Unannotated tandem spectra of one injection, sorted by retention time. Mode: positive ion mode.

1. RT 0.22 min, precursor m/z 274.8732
114.0661 | 20
122.0839 | 6
122.9241 | 60
124.9221 | 7
126.0676 | 9
132.1013 | 28
136.0735 | 7
137.0253 | 7
140.0864 | 5
142.0958 | 5
144.0641 | 8
144.1130 | 100
145.1158 | 8
152.0690 | 6
160.1319 | 6
163.0870 | 5
165.1012 | 10
183.1122 | 24
186.0864 | 27
198.0851 | 5
212.1246 | 6
213.1234 | 15
216.1251 | 5
240.0982 | 5
258.1065 | 14
258.1446 | 7
273.1469 | 20
273.1818 | 7

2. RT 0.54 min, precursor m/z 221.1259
119.0343 | 6
122.0575 | 100
123.0620 | 9
131.0016 | 6
133.0523 | 4
148.0621 | 23
162.0538 | 11
205.0982 | 7

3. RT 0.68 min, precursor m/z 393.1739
84.0814 | 13
105.0712 | 5
130.0848 | 5
168.1003 | 5
179.0679 | 6
179.1136 | 5
217.1084 | 5
219.0806 | 5
301.1259 | 24
302.1295 | 5
309.1830 | 13
311.1602 | 6
347.1102 | 5
393.1728 | 100

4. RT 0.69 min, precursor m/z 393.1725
128.0711 | 7
130.0864 | 5
136.0792 | 4
178.0846 | 4
255.0432 | 4
301.1270 | 27
302.1273 | 7
303.1732 | 4
306.9916 | 4
309.1793 | 5
311.1726 | 4
329.1802 | 5
393.1733 | 100

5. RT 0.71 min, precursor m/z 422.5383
112.9922 | 24
130.0874 | 26
131.0013 | 100
149.0101 | 66
359.1514 | 22

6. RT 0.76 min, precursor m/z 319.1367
110.0738 | 6
123.0448 | 5
131.0020 | 7
203.0742 | 6
211.0856 | 43
223.0947 | 6
253.1022 | 5
257.0918 | 6
301.1186 | 26
317.1416 | 6
319.1353 | 100

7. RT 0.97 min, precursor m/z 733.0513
115.0356 | 19
131.0023 | 42
377.0191 | 46
386.0184 | 10
622.0262 | 88
623.0305 | 22
644.0096 | 100
645.0179 | 15

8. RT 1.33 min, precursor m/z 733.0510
115.0363 | 14
131.0019 | 26
149.0109 | 13
150.0159 | 8
377.0191 | 14
378.0196 | 8
602.0261 | 10
622.0274 | 83
623.0326 | 20
644.0101 | 100

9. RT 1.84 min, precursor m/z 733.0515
115.0382 | 9
131.0014 | 45
149.0122 | 10
276.1416 | 9
377.0154 | 15
622.0286 | 80
623.0280 | 11
624.0394 | 7
644.0091 | 100
645.0165 | 10

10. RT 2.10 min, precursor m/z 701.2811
644.0150 | 33
701.2847 | 100

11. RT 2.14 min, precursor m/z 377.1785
85.0640 | 1
106.0643 | 2
112.0513 | 1
131.0009 | 4
142.0874 | 2
205.0983 | 2
231.1149 | 2
251.0332 | 2
331.9495 | 2
375.2050 | 2
377.1782 | 100

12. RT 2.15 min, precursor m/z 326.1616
107.0493 | 14
108.0516 | 4
136.0605 | 5
148.0617 | 30
151.0387 | 5
162.0116 | 48
190.0066 | 13
202.1084 | 6
220.1191 | 100
221.1207 | 9
233.0120 | 73
234.0187 | 18
235.0123 | 5
246.0223 | 4
247.0278 | 22
261.0075 | 45
262.0130 | 13
264.9847 | 18
265.9908 | 7
280.0097 | 6
281.0113 | 6
309.0074 | 4
326.1600 | 16

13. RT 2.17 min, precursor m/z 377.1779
84.0791 | 1
131.0021 | 3
140.0696 | 5
144.0806 | 2
149.0129 | 1
166.0980 | 2
176.0752 | 1
188.1053 | 1
200.0959 | 1
202.0754 | 1
204.0995 | 2
205.0966 | 2
214.1406 | 1
283.1044 | 1
360.1956 | 1
375.1613 | 2
377.1776 | 100

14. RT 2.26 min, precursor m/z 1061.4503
85.0277 | 7
97.0281 | 5
127.0379 | 5
143.0697 | 100
144.0738 | 9
145.0508 | 4
161.0803 | 13
167.0702 | 8
183.0865 | 9
185.0803 | 28
203.0911 | 51
221.1026 | 43
222.1056 | 6
243.1228 | 8
261.1334 | 13
279.1441 | 23
383.1521 | 6
441.1938 | 4

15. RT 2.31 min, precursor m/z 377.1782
86.0954 | 1
131.0026 | 2
133.0652 | 1
136.0772 | 2
147.0425 | 2
180.0996 | 2
192.1085 | 1
199.0878 | 1
203.0781 | 2
206.1196 | 2
214.1411 | 2
216.0888 | 1
219.0691 | 1
232.1316 | 1
233.0919 | 1
233.1316 | 1
240.0664 | 2
241.0805 | 1
244.1128 | 1
252.1467 | 1
261.1789 | 1
262.1147 | 2
285.1174 | 1
295.1638 | 1
331.1394 | 2
360.1635 | 1
375.1798 | 2
377.1778 | 100

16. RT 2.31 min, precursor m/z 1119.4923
97.0287 | 5
113.0596 | 8
143.0701 | 100
144.0736 | 5
155.0694 | 7
161.0792 | 9
167.0703 | 5
185.0806 | 32
186.0835 | 6
203.0912 | 44
221.1021 | 29
243.1234 | 8
261.1322 | 10
279.1438 | 42
280.1453 | 5
337.1879 | 8
383.1571 | 5

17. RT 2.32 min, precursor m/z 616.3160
85.0280 | 4
101.0596 | 7
118.0872 | 6
127.0389 | 5
130.0849 | 8
143.0700 | 27
144.0710 | 4
185.0801 | 14
196.0979 | 10
198.1132 | 5
216.1226 | 25
234.1350 | 14
244.1184 | 22
262.1284 | 100
263.1315 | 13
301.1610 | 5
331.9527 | 14
373.9678 | 4
393.9695 | 11
413.9746 | 6
415.9689 | 10
455.9887 | 16
475.9952 | 15
477.9902 | 27
540.0067 | 57
558.0164 | 20
598.3065 | 4
613.2508 | 5

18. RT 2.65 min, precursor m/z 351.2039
87.0457 | 7
89.0606 | 100
110.0723 | 5
131.0729 | 7
132.9974 | 7
133.0873 | 67
134.0922 | 4
144.0789 | 11
151.0071 | 4
159.0935 | 5
175.0092 | 8
177.1142 | 31
192.1133 | 14
193.0181 | 10
196.0986 | 5
211.0289 | 8
217.1058 | 4
221.1409 | 6
275.1423 | 5
331.1763 | 5
349.1844 | 6

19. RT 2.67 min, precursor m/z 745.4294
742.4013 | 1
745.4292 | 100

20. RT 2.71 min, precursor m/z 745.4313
243.0911 | 1
586.3100 | 1
589.8221 | 1
742.3989 | 4
743.4060 | 2
745.4305 | 100

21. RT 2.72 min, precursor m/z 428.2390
73.0300 | 6
80.0561 | 3
87.0457 | 3
89.0614 | 27
90.0650 | 1
102.0691 | 7
124.0827 | 4
133.0880 | 20
134.0915 | 1
146.0962 | 1
177.1152 | 6
189.0474 | 2
233.0744 | 2
277.1006 | 2
425.2290 | 6
425.7320 | 5
426.2270 | 3
426.7270 | 1
428.2379 | 100

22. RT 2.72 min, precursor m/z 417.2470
87.0458 | 6
89.0615 | 96
90.0645 | 7
102.0688 | 5
131.0728 | 7
133.0882 | 100
134.0923 | 10
144.0790 | 25
166.0928 | 6
177.1150 | 58
180.1053 | 7
193.1010 | 7
194.1086 | 6
209.0522 | 10
221.1432 | 11
227.0629 | 24
243.1239 | 4
245.0737 | 21
249.1651 | 8
263.0855 | 7
277.1599 | 5
287.1516 | 5
294.1631 | 11
295.1696 | 11
305.1632 | 5
331.1779 | 6
375.2061 | 5
391.2026 | 8

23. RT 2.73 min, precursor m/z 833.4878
829.4547 | 1
830.4575 | 1
831.4625 | 1
833.4871 | 100

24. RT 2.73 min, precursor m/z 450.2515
73.0298 | 3
80.0560 | 3
87.0456 | 2
89.0613 | 15
90.0648 | 1
102.0694 | 4
124.0827 | 3
131.0725 | 1
133.0880 | 15
134.0915 | 1
144.0789 | 1
146.0961 | 1
155.1015 | 1
177.1151 | 5
189.0457 | 1
218.1031 | 1
221.1421 | 1
233.0747 | 2
277.1009 | 1
425.2290 | 1
447.2433 | 7
447.7444 | 4
448.2401 | 2
450.2517 | 100

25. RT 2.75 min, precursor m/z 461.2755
87.0460 | 5
89.0616 | 83
90.0650 | 4
131.0726 | 6
133.0884 | 100
134.0914 | 6
144.0797 | 24
166.0925 | 9
177.1156 | 50
178.1192 | 6
199.0977 | 5
221.1428 | 15
287.1523 | 6
331.1788 | 4
349.1902 | 4
375.2076 | 5
391.2028 | 5
419.2333 | 5
435.2292 | 6
437.2419 | 5

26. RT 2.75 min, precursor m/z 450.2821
73.0305 | 19
80.0565 | 17
87.0460 | 14
89.0616 | 100
90.0646 | 6
102.0698 | 33
124.0832 | 19
133.0883 | 85
134.0912 | 6
146.0976 | 6
155.1024 | 6
177.1156 | 24
180.1046 | 5
203.0864 | 5
233.0754 | 5
447.2443 | 13
447.7468 | 10
448.2433 | 7

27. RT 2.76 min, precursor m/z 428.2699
73.0315 | 22
80.0562 | 16
87.0474 | 13
89.0618 | 100
102.0696 | 26
124.0813 | 25
133.0888 | 70
138.0583 | 9
147.0474 | 8
156.0829 | 8
166.0882 | 10
168.1082 | 8
177.1152 | 16
180.1061 | 19
182.1216 | 9
193.1020 | 21
263.1821 | 21
301.1238 | 16
301.1597 | 14
304.1158 | 11
305.1554 | 10
307.1728 | 15
308.1799 | 33
403.2161 | 11
425.2326 | 24
425.7361 | 11
426.2295 | 19
426.3088 | 39

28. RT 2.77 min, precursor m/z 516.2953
89.0619 | 1
133.0891 | 2
144.0800 | 1
177.1164 | 1
513.2868 | 3
513.7885 | 2
514.2848 | 2
514.7842 | 1
516.2957 | 100

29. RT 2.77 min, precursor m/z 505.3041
87.0460 | 5
89.0619 | 80
90.0651 | 5
102.0696 | 4
124.0836 | 4
131.0735 | 5
133.0889 | 100
134.0923 | 7
144.0800 | 31
166.0938 | 13
177.1163 | 61
178.1199 | 6
199.0982 | 5
221.1436 | 17
287.1535 | 4
331.1815 | 5
375.2093 | 4
391.2043 | 6
419.2354 | 4
435.2315 | 5
463.2618 | 4
479.2581 | 6
481.2731 | 5
503.2790 | 5

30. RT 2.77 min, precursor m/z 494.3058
73.0304 | 18
80.0562 | 14
87.0464 | 17
89.0619 | 100
90.0661 | 4
102.0697 | 30
111.0760 | 5
124.0835 | 20
131.0725 | 5
133.0889 | 93
134.0921 | 6
146.0967 | 6
155.1025 | 7
177.1159 | 31
491.2723 | 18
491.7757 | 10
492.2709 | 8
